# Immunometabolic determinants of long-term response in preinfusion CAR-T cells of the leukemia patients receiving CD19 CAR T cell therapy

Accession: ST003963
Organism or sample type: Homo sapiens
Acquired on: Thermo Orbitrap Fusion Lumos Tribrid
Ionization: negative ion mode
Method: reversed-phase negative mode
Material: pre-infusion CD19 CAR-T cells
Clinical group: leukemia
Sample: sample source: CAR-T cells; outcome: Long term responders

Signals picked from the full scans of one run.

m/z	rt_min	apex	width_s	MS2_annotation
114.9344	1.24	3.8e5	6
404.1055	1.24	3.6e5	2
435.0453	1.24	3.5e5	3
377.0865	1.24	8.8e6	3
116.9287	1.24	8.1e6	25
341.1097	1.24	5.6e6	3
205.8392	1.24	3.1e6	9
439.0868	1.24	2.7e6	3
215.8687	1.24	1.1e6	15
117.9288	1.24	9.4e5	27
202.0900	1.24	9.1e5	3
209.8338	1.24	8.7e5	9
125.8735	1.24	7.3e5	3
459.0460	1.24	6.9e5	3
217.8657	1.24	6.5e5	15
429.9980	1.24	6.4e5	3
196.8963	1.24	5.8e5	20
202.0931	1.24	5.5e5	3
465.9748	1.24	3.9e5	3
202.0612	1.24	3.7e5	5
497.0458	1.24	3.7e5	3
445.0742	1.24	3.5e5	3
455.1029	1.24	3.4e5	3
565.0487	1.25	7.9e5	4	Uridine diphosphate glucose, C15H24N2O17P2 [M-H]-
202.0644	1.25	6.5e5	3
606.0754	1.29	4.7e6	4
628.0575	1.29	5.9e5	4
125.8734	1.31	4.5e5	7
202.0900	1.32	6.9e5	2
202.0611	1.32	4.1e5	7
220.8144	1.33	9.0e5	3
218.8174	1.33	8.8e5	4
558.0648	1.36	1.8e6	6	C15H22N5O14P2-
133.0144	1.36	1.5e6	4	C4H5O5-
225.8976	1.44	5.8e5	18
202.0644	1.47	6.5e5	26
202.0931	1.47	4.4e5	3
323.0289	1.48	1.2e7	4
345.0109	1.48	3.6e5	3
422.9542	1.48	3.5e5	4
348.1684	1.51	8.4e5	3
394.1739	1.51	3.4e5	3
134.0474	1.52	1.6e6	282	Adenine, C5H5N5 [M-H]-
269.0445	1.52	4.2e5	4
123.9465	1.52	3.8e5	4
205.8391	1.57	1.1e6	4
215.8685	1.57	7.5e5	4
225.8974	1.57	5.5e5	8
217.8655	1.57	4.8e5	4
209.8335	1.57	3.4e5	4
197.8088	1.58	1.2e6	4
195.8115	1.58	9.6e5	4
273.8273	1.59	8.0e5	2
275.8242	1.59	7.3e5	2
112.9856	1.59	2.1e7	4
248.9604	1.59	4.1e5	3
202.0599	1.60	4.1e5	12
346.0560	1.62	3.5e7	3	C10H13N5O7P-
693.1200	1.62	1.9e6	2	C20H27N10O14P2-
414.0437	1.62	1.9e6	3	C11H14N5NaO9P-
445.9811	1.62	1.5e6	3
444.9733	1.62	1.1e6	3
715.1021	1.62	7.8e5	2	C20H26N10NaO14P2-
404.0149	1.62	7.7e5	3
444.0332	1.62	4.2e5	3
466.0151	1.62	3.8e5	3
202.0900	1.65	9.2e5	3
202.0931	1.65	5.4e5	3
362.0513	1.66	2.8e6	5
213.8894	1.70	4.8e5	7
157.0121	1.70	4.4e5	6
233.9471	1.70	3.8e5	8
116.9287	1.71	5.3e6	59
117.9288	1.71	6.4e5	21
157.8633	1.71	3.7e5	10
347.0403	1.76	1.2e6	7	Inosine-5'-monophosphate, C10H13N4O8P [M-H]-
197.8090	1.86	1.1e6	17
195.8117	1.86	8.6e5	17
205.8390	1.87	8.9e5	14
207.8363	1.87	8.7e5	14
306.0767	1.88	1.2e6	8
207.9307	1.90	8.1e5	18
215.8685	1.90	7.1e5	14
225.8975	1.90	5.6e5	17
145.9310	1.90	5.3e5	19
235.9262	1.95	2.0e6	18
112.9857	1.95	5.6e5	3
217.8656	1.95	4.7e5	14
202.0901	1.99	8.9e5	2
135.0316	1.99	7.9e5	6	C5H3N4O-
114.0279	2.01	8.0e5	3
191.0205	2.05	2.0e6	8	Citric acid, C6H8O7 [M-H]-
194.0397	2.05	9.0e5	8
117.9288	2.05	5.0e5	40
195.0456	2.06	3.4e7	8
293.9625	2.06	4.1e6	10
444.0094	2.06	2.8e6	7
413.0800	2.06	1.0e6	7
114.0279	2.06	8.6e5	5
465.9913	2.06	8.0e5	6
113.0217	2.06	7.7e5	7
188.9806	2.06	7.3e5	7
283.9337	2.06	5.9e5	9
202.0931	2.06	5.2e5	3
203.9656	2.06	5.0e5	9
112.9860	2.06	4.5e5	4
249.9725	2.06	4.1e5	10
496.9212	2.06	4.0e5	6
439.9845	2.06	3.5e5	4
202.0644	2.13	5.6e5	9
112.9859	2.14	4.7e5	9
197.8090	2.20	7.5e5	32
195.8117	2.20	5.8e5	32
215.8685	2.27	6.2e5	30
235.9262	2.30	2.0e6	32
207.9307	2.30	8.2e5	30
205.8390	2.30	6.5e5	30
145.9310	2.30	5.6e5	32
225.8974	2.30	5.3e5	30
217.8656	2.30	4.0e5	30
207.8363	2.31	6.2e5	30
112.9857	2.31	4.5e5	8
128.0354	2.40	1.2e6	7
112.9858	2.44	5.0e5	19
190.9288	2.55	4.6e5	34
265.9669	2.67	7.5e5	9
283.8830	2.70	7.2e5	7
296.0075	2.71	2.2e6	6
297.0149	2.71	4.9e5	6
121.0443	2.73	2.9e7	6
265.0780	2.73	1.7e6	6
122.0474	2.73	1.4e6	6
281.8860	2.74	7.7e5	7
120.0385	2.74	6.9e5	5
220.9694	2.74	6.8e5	8
245.9093	2.74	5.8e5	8
247.9063	2.74	3.8e5	8
202.0643	2.74	3.3e5	3
116.9287	2.87	2.5e6	61
207.8363	2.89	3.9e5	26
205.8390	2.90	4.0e5	26
225.8975	2.90	3.4e5	27
112.9858	2.98	4.4e5	27
207.9307	3.07	6.6e5	71
145.9310	3.07	4.6e5	71
215.8686	3.07	4.2e5	26
190.9288	3.13	4.4e5	85
112.9858	3.21	4.0e5	6
202.0901	3.21	3.5e5	5
186.0774	3.22	1.1e7	7	C8H12NO4-
331.0000	3.22	9.2e5	7
254.0648	3.22	5.0e5	8	C9H13NNaO6-
286.0024	3.22	3.5e5	7
611.1451	3.56	4.8e5	8
205.8391	3.87	3.8e5	40
267.0737	3.97	2.4e6	4
586.0963	3.99	4.9e5	5	C17H26N5O14P2-
378.0981	4.00	9.1e5	3
112.9858	4.02	5.4e5	54	C2F3O2-
145.9310	4.02	5.0e5	11
225.8975	4.02	3.7e5	11
235.9263	4.07	1.9e6	11
207.9307	4.07	6.1e5	11
215.8686	4.07	4.9e5	11
205.8390	4.07	4.6e5	10
207.8363	4.07	4.3e5	11
197.8091	4.12	4.7e5	9
195.8118	4.12	3.7e5	9
181.0704	4.19	3.6e5	3
165.0754	4.20	1.7e6	3
716.2346	4.20	9.7e5	3
596.1576	4.20	9.6e5	3
430.0749	4.20	7.2e5	4
550.1520	4.20	7.2e5	4
431.0819	4.20	6.0e5	4
202.0644	4.20	4.4e5	23
476.0805	4.20	4.1e5	3
145.0509	4.20	4.1e5	14	C6H9O4-
386.0851	4.20	3.5e5	4
311.0057	4.22	4.1e5	6
145.9311	4.26	3.5e5	9
207.9307	4.27	4.3e5	9
235.9263	4.28	1.2e6	9
151.0705	4.50	5.9e7	3
150.0684	4.50	2.5e6	3
106.0776	4.50	2.1e6	2
173.0528	4.50	1.4e6	5
356.0605	4.50	8.5e5	3
167.0658	4.50	4.3e5	3
250.9958	4.50	3.7e5	5
197.8089	4.54	3.4e5	5
206.1009	4.58	5.7e5	3
166.1327	4.71	4.5e5	3
173.0821	5.42	5.5e5	4	C8H13O4-
207.0849	5.59	2.9e6	3
245.0933	5.68	1.6e6	3	N-Acetyltryptophan, C13H14N2O3 [M-H]-
171.0666	5.70	5.0e5	5	C8H11O4-
207.0115	5.70	3.9e5	3
235.9263	5.75	5.9e5	73
112.9858	5.77	6.8e5	69	C2F3O2-
